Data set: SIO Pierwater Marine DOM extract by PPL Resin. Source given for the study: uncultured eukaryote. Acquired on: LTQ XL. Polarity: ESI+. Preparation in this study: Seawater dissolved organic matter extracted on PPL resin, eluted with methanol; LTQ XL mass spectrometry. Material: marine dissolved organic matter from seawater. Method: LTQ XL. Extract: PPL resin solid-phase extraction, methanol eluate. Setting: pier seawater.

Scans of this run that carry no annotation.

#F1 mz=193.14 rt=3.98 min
strong (>30%): 133.069 161.084 165.104 174.999
medium (5-30%): 119.054 120.072 121.158 123.138 125.145 131.127 135.091 136.991 147.191 149.058 151.157 176.091 178.089
weak (<5%): 109.112 150.063

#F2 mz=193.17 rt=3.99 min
strong (>30%): 133.066 161.155 165.102 175.062
medium (5-30%): 109.085 119.135 120.100 125.159 131.071 135.152 137.136 147.166 149.092 151.080 176.088 178.186
weak (<5%): 105.053 107.069 163.069

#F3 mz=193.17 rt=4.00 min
strong (>30%): 133.054 149.016 161.125 165.044 175.022
medium (5-30%): 105.020 119.094 121.102 131.146 135.179 137.083 147.038 151.108 162.946 178.114
weak (<5%): 157.107

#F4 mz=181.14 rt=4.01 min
strong (>30%): 121.154 135.155 139.076 149.070 153.088 163.089
medium (5-30%): 107.144 123.147 125.022 164.122
weak (<5%): 93.067 109.079 111.046 166.184

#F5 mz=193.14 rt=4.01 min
strong (>30%): 133.152 151.172 161.039 165.065 175.121
medium (5-30%): 105.101 109.057 118.960 121.139 123.114 125.111 131.051 135.064 137.086 147.032 148.995 176.157 178.114
weak (<5%): 97.084 150.023 157.198

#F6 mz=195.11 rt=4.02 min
strong (>30%): 153.153 163.157 167.183 177.097
medium (5-30%): 125.046 137.157 139.075 149.101 151.168 178.135 180.232
weak (<5%): 105.099 109.142 123.159 150.139 159.141 165.196

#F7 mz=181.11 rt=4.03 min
strong (>30%): 121.094 149.039 153.077 163.050
medium (5-30%): 107.119 123.159 125.136 135.098 137.107 139.114 145.066 164.122 166.148
weak (<5%): 93.008 109.018 111.130

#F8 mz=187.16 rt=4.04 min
strong (>30%): 155.066 159.091
medium (5-30%): 116.931 127.113 131.148 143.090 144.130 145.188 158.077 169.104 170.211 172.026
weak (<5%): 141.042 142.164 157.169

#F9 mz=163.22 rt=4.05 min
strong (>30%): 105.069 121.149 135.144 145.093
medium (5-30%): 93.082 107.084 117.087 119.136 131.095 133.076 148.195
weak (<5%): 146.103

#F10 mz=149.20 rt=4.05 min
strong (>30%): 107.127 121.128
medium (5-30%): 93.091 105.095 119.143 131.147
weak (<5%): 139.186

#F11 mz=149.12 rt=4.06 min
strong (>30%): 107.118 121.122 131.070
medium (5-30%): 93.120 105.119
weak (<5%): 119.119

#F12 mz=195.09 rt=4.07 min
strong (>30%): 135.077 153.090 163.153 167.143 177.067
medium (5-30%): 107.111 121.134 137.150 138.989 149.153 151.042 165.004 178.155 180.225
weak (<5%): 111.055 117.159 125.039 137.981 152.036

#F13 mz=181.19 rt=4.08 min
strong (>30%): 121.134 135.114 139.123 148.994 153.114 163.142
medium (5-30%): 93.106 107.095 111.081 123.043 125.140 137.176 145.167 164.122 166.130

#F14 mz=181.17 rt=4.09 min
strong (>30%): 121.051 149.032 163.082
medium (5-30%): 111.128 123.022 125.130 135.157 137.150 139.153 145.104 153.058 164.192
weak (<5%): 95.102 109.149 166.030

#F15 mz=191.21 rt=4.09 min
strong (>30%): 147.058 163.097 173.040
medium (5-30%): 131.087 135.096 145.154 149.126 159.006 161.153 174.087
weak (<5%): 111.017 121.160 148.097 176.143

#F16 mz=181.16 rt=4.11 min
strong (>30%): 121.128 149.039 163.065
medium (5-30%): 107.136 123.135 125.159 135.172 137.109 139.086 145.158
weak (<5%): 111.022 151.128 164.121 166.152

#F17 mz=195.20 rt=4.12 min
strong (>30%): 135.094 153.111 163.124 167.059 177.068
medium (5-30%): 107.085 121.033 137.130 139.128 149.166 151.110 164.848 178.162 180.086
weak (<5%): 99.097 111.068 125.097 138.072 166.020

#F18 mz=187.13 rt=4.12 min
strong (>30%): 145.168 155.041 159.128 169.055
medium (5-30%): 127.157 131.174 141.100 143.187 172.029
weak (<5%): 95.065 103.115 105.126 117.077 137.016 144.013 157.134

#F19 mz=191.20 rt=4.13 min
strong (>30%): 146.999 163.148 173.029
medium (5-30%): 121.140 131.141 135.137 145.153 149.157 159.041 161.168
weak (<5%): 117.090 133.020 174.190 176.163

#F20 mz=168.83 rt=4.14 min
strong (>30%): 109.079 123.051 127.031 136.119 137.046 140.069 141.121 150.173
medium (5-30%): 58.027 94.989 98.071 122.106 124.163 125.074 125.930 133.095 147.161 154.148
weak (<5%): 106.004 112.134 121.042

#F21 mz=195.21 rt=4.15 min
strong (>30%): 135.040 153.034 163.149 167.108 177.077
medium (5-30%): 107.131 111.115 121.093 125.055 133.103 139.097 151.093 152.094 158.969 165.100 166.156 178.130 180.110
weak (<5%): 89.065 94.980

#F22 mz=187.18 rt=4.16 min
strong (>30%): 145.102 155.151 159.098 169.078
medium (5-30%): 127.085 131.114 141.114 143.120 170.129 172.187
weak (<5%): 95.013 99.014

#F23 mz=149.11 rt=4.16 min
strong (>30%): 121.069 131.139
medium (5-30%): 81.075 93.118 105.103 107.071 133.969
weak (<5%): 91.000

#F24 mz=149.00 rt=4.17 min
strong (>30%): 121.111
medium (5-30%): 92.979 107.030 119.046 131.081
weak (<5%): 79.043 105.113 132.103 143.101

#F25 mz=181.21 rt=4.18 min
strong (>30%): 121.109 149.084 163.052
medium (5-30%): 93.062 107.147 110.972 123.050 125.135 135.088 137.178 139.144 145.156 153.169 164.136
weak (<5%): 95.114 109.094 166.188

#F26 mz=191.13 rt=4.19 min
strong (>30%): 147.005 163.134 173.042
medium (5-30%): 121.118 131.091 145.162 149.182 159.153
weak (<5%): 111.061 133.091 161.102 174.133 176.172

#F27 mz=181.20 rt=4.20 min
strong (>30%): 121.027 149.005 153.101 163.058
medium (5-30%): 107.140 123.155 125.117 135.083 137.093 139.065 145.192 164.126
weak (<5%): 93.101 109.132 111.036 166.179

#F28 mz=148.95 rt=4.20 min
strong (>30%): 107.140 121.096 131.062
medium (5-30%): 93.120 117.072 118.982
weak (<5%): 74.095 132.126 133.133 133.979

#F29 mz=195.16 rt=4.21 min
strong (>30%): 135.143 153.151 163.105 167.173 177.114
medium (5-30%): 107.111 121.109 125.138 137.181 139.115 149.174 150.926 159.149 165.212 178.077 180.090
weak (<5%): 116.953 123.094 133.143 152.151 166.073

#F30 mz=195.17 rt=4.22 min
strong (>30%): 135.075 163.028 167.124 177.067
medium (5-30%): 107.136 121.140 125.091 133.178 137.086 139.138 149.103 151.036 153.142 178.133 180.060
weak (<5%): 89.035 122.994 152.066 159.095 165.151
